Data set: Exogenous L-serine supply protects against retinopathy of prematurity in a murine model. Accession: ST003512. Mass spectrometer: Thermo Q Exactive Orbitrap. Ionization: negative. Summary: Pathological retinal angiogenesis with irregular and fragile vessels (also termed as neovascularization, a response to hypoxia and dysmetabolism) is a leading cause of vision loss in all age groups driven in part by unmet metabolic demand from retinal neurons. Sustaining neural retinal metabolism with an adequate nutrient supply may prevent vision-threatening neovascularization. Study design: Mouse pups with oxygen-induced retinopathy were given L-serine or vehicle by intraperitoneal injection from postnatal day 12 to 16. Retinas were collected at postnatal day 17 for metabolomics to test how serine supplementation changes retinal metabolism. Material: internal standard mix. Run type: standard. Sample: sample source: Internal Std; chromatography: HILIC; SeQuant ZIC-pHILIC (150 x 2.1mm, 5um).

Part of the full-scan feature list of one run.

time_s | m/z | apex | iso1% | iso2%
329 | 203.0674 | 1.4e4 | - | -
329 | 236.0777 | 1.4e4 | - | -
329 | 240.0727 | 1.3e4 | - | -
329 | 301.8677 | 1.2e4 | - | -
329 | 265.1197 | 9.8e3 | - | -
330 | 150.9196 | 4.0e4 | - | -
330 | 161.9122 | 2.6e4 | - | -
330 | 256.0678 | 9.8e3 | - | -
330 | 158.0584 | 7.9e3 | - | -
331 | 152.9177 | 2.2e4 | - | -
331 | 238.0571 | 1.2e4 | - | -
331 | 254.0885 | 1.2e4 | - | -
331 | 154.0396 | 9.0e3 | - | -
332 | 339.9262 | 2.0e4 | - | -
332 | 255.3053 | 6.7e3 | - | -
334 | 120.9928 | 3.8e4 | - | -
334 | 210.9244 | 2.6e4 | - | -
334 | 231.9424 | 2.5e4 | - | -
334 | 410.1608 | 1.2e4 | - | -
334 | 252.0728 | 1.0e4 | - | -
334 | 129.0543 | 8.7e3 | - | -
334 | 283.1774 | 6.7e3 | - | -
335 | 277.9995 | 1.5e4 | - | -
335 | 103.0289 | 1.3e4 | - | -
335 | 265.8871 | 1.2e4 | - | -
335 | 176.9539 | 1.1e4 | - | -
335 | 281.1148 | 9.9e3 | - | -
335 | 145.0142 | 9.3e3 | - | -
335 | 187.1697 | 7.1e3 | - | -
336 | 94.9629 | 2.7e4 | - | -
336 | 169.0539 | 2.2e4 | - | -
336 | 151.9831 | 2.2e4 | - | -
336 | 267.8853 | 1.1e4 | - | -
336 | 236.9520 | 1.0e4 | - | -
336 | 573.8428 | 7.8e3 | - | -
338 | 104.0163 | 3.7e4 | - | -
338 | 163.0976 | 1.6e4 | - | -
338 | 78.3653 | 1.4e4 | - | -
338 | 257.9344 | 1.4e4 | - | -
338 | 69.9000 | 1.2e4 | - | -
338 | 211.0806 | 9.7e3 | - | -
338 | 221.1031 | 9.1e3 | - | -
339 | 119.0392 | 1.2e4 | - | -
339 | 125.0536 | 8.6e3 | - | -
339 | 91.0446 | 8.1e3 | - | -
339 | 90.9702 | 6.3e3 | - | -
340 | 171.1377 | 1.2e4 | - | -
340 | 121.0030 | 1.1e4 | - | -
340 | 185.0649 | 7.5e3 | - | -
342 | 87.0439 | 2.2e4 | - | -
342 | 87.0075 | 9.0e3 | - | -
342 | 161.0535 | 7.7e3 | - | -
343 | 109.0506 | 1.5e4 | - | -
343 | 256.0943 | 1.3e4 | - | -
343 | 294.1100 | 1.2e4 | - | -
343 | 173.0567 | 1.2e4 | - | -
343 | 183.0300 | 1.1e4 | - | -
343 | 276.0994 | 1.0e4 | - | -
343 | 209.0820 | 9.0e3 | - | -
343 | 162.0533 | 7.4e3 | - | -
343 | 153.0769 | 7.3e3 | - | -
343 | 905.8905 | 6.2e3 | - | -
346 | 232.1193 | 1.1e4 | - | -
346 | 202.1086 | 1.0e4 | - | -
346 | 826.3676 | 8.1e3 | - | -
347 | 84.4614 | 1.2e4 | - | -
347 | 131.0078 | 7.3e3 | - | -
348 | 97.0031 | 1.1e4 | - | -
348 | 82.0479 | 7.5e3 | - | -
350 | 94.9964 | 2.8e4 | - | -
350 | 83.0378 | 1.1e4 | - | -
351 | 111.0379 | 9.7e3 | - | -
351 | 128.0339 | 9.0e3 | - | -
351 | 159.0081 | 8.5e3 | - | -
351 | 131.0621 | 7.9e3 | - | -
354 | 107.0152 | 4.1e4 | - | -
354 | 166.0973 | 1.1e4 | - | -
354 | 78.3339 | 8.2e3 | - | -
354 | 120.0316 | 8.2e3 | - | -
355 | 153.0291 | 2.6e4 | - | -
355 | 72.9919 | 2.5e4 | - | -
355 | 135.0186 | 2.1e4 | - | -
355 | 370.8678 | 1.8e4 | - | -
355 | 103.0388 | 1.5e4 | - | -
355 | 189.0405 | 1.4e4 | - | -
355 | 279.2320 | 1.3e4 | - | -
355 | 462.1932 | 9.1e3 | - | -
355 | 258.0987 | 8.2e3 | - | -
355 | 106.0034 | 8.0e3 | - | -
356 | 227.0928 | 9.0e3 | - | -
356 | 102.0085 | 8.1e3 | - | -
356 | 145.0823 | 6.9e3 | - | -
358 | 83.0104 | 1.0e4 | - | -
358 | 148.0866 | 8.6e3 | - | -
358 | 167.9819 | 6.5e3 | - | -
359 | 115.0751 | 1.2e4 | - | -
359 | 281.1148 | 8.5e3 | - | -
359 | 187.1698 | 6.6e3 | - | -
360 | 236.0931 | 9.0e3 | - | -
360 | 91.0129 | 7.5e3 | - | -
362 | 78.3644 | 1.4e4 | - | -
362 | 109.0600 | 1.1e4 | - | -
362 | 229.9350 | 8.1e3 | - | -
364 | 115.0387 | 3.2e4 | - | -
364 | 311.2947 | 9.5e3 | - | -
364 | 145.0142 | 8.7e3 | - | -
365 | 174.0853 | 9.9e3 | - | -
365 | 69.9002 | 9.1e3 | - | -
365 | 280.0942 | 8.9e3 | - | -
365 | 125.0536 | 8.1e3 | - | -
365 | 284.1254 | 7.9e3 | - | -
365 | 255.3059 | 7.0e3 | - | -
367 | 93.0446 | 2.2e4 | - | -
367 | 191.0755 | 1.1e4 | - | -
367 | 153.0292 | 1.1e4 | - | -
367 | 144.0189 | 9.4e3 | - | -
367 | 109.0030 | 9.3e3 | - | -
367 | 83.0432 | 7.7e3 | - | -
368 | 121.0280 | 1.3e4 | - | -
368 | 244.1193 | 1.1e4 | - | -
368 | 254.1149 | 9.5e3 | - | -
368 | 110.0709 | 9.2e3 | - | -
368 | 248.1144 | 6.1e3 | - | -
369 | 147.0743 | 1.2e4 | - | -
369 | 74.0235 | 1.1e4 | - | -
369 | 232.1193 | 9.8e3 | - | -
369 | 115.5484 | 9.6e3 | - | -
369 | 132.0314 | 9.4e3 | - | -
369 | 231.0877 | 9.1e3 | - | -
369 | 273.1096 | 9.1e3 | - | -
369 | 238.0724 | 9.0e3 | - | -
369 | 682.9510 | 8.7e3 | - | -
369 | 256.1194 | 7.4e3 | - | -
369 | 258.0984 | 7.2e3 | - | -
371 | 94.9962 | 3.6e4 | - | -
371 | 195.9046 | 1.4e4 | - | -
371 | 173.0078 | 1.4e4 | - | -
371 | 294.1100 | 1.2e4 | - | -
371 | 242.0786 | 1.1e4 | - | -
371 | 195.0874 | 9.8e3 | - | -
371 | 226.0916 | 9.6e3 | - | -
371 | 117.0000 | 9.1e3 | - | -
371 | 143.0474 | 8.7e3 | - | -
371 | 165.0656 | 7.6e3 | - | -
371 | 252.0881 | 7.2e3 | - | -
371 | 150.0488 | 7.0e3 | - | -
371 | 247.0938 | 6.6e3 | - | -
371 | 488.9694 | 6.4e3 | - | -
372 | 188.0201 | 1.0e4 | - | -
372 | 201.0963 | 9.4e3 | - | -
373 | 91.0130 | 7.7e3 | - | -
373 | 573.8569 | 7.0e3 | - | -
375 | 471.1171 | 1.1e4 | - | -
375 | 327.1899 | 1.1e4 | - | -
375 | 396.8641 | 7.5e3 | - | -
376 | 96.0191 | 1.1e4 | - | -
376 | 313.1745 | 9.8e3 | - | -
376 | 162.9587 | 6.7e3 | - | -
376 | 216.9207 | 6.6e3 | - | -
377 | 499.1487 | 2.5e4 | - | -
377 | 227.0923 | 9.8e3 | - | -
377 | 195.9382 | 7.5e3 | - | -
379 | 76.9568 | 1.1e4 | - | -
379 | 337.1835 | 7.3e3 | - | -
381 | 89.0232 | 8.1e3 | - | -
381 | 258.1098 | 7.1e3 | - | -
383 | 78.3652 | 1.2e4 | - | -
383 | 101.0596 | 1.2e4 | - | -
383 | 255.1583 | 7.0e3 | - | -
384 | 265.1470 | 2.1e4 | - | -
384 | 121.0281 | 1.6e4 | - | -
384 | 84.4605 | 1.5e4 | - | -
384 | 173.0567 | 1.5e4 | - | -
384 | 145.0586 | 1.3e4 | - | -
384 | 281.1146 | 1.1e4 | - | -
384 | 108.0464 | 1.1e4 | - | -
384 | 239.0676 | 1.0e4 | - | -
384 | 258.0987 | 9.6e3 | - | -
384 | 132.0828 | 8.2e3 | - | -
384 | 110.9386 | 7.9e3 | - | -
384 | 308.1258 | 7.1e3 | - | -
384 | 255.3056 | 7.0e3 | - | -
384 | 337.8972 | 6.8e3 | - | -
385 | 115.0751 | 1.2e4 | - | -
385 | 183.0299 | 8.0e3 | - | -
385 | 156.9502 | 7.7e3 | - | -
385 | 131.0620 | 7.0e3 | - | -
387 | 103.0290 | 8.7e3 | - | -
388 | 140.9849 | 1.4e4 | - | -
388 | 273.1097 | 8.4e3 | - | -
388 | 238.1087 | 8.2e3 | - | -
389 | 133.9904 | 3.9e4 | - | -
389 | 136.0139 | 1.3e4 | - | -
389 | 78.3652 | 1.1e4 | - | -
389 | 110.0711 | 1.1e4 | - | -
389 | 107.0602 | 9.3e3 | - | -
389 | 226.0917 | 8.8e3 | - | -
389 | 573.8647 | 8.6e3 | - | -
389 | 109.0031 | 8.4e3 | - | -
389 | 263.1042 | 8.0e3 | - | -
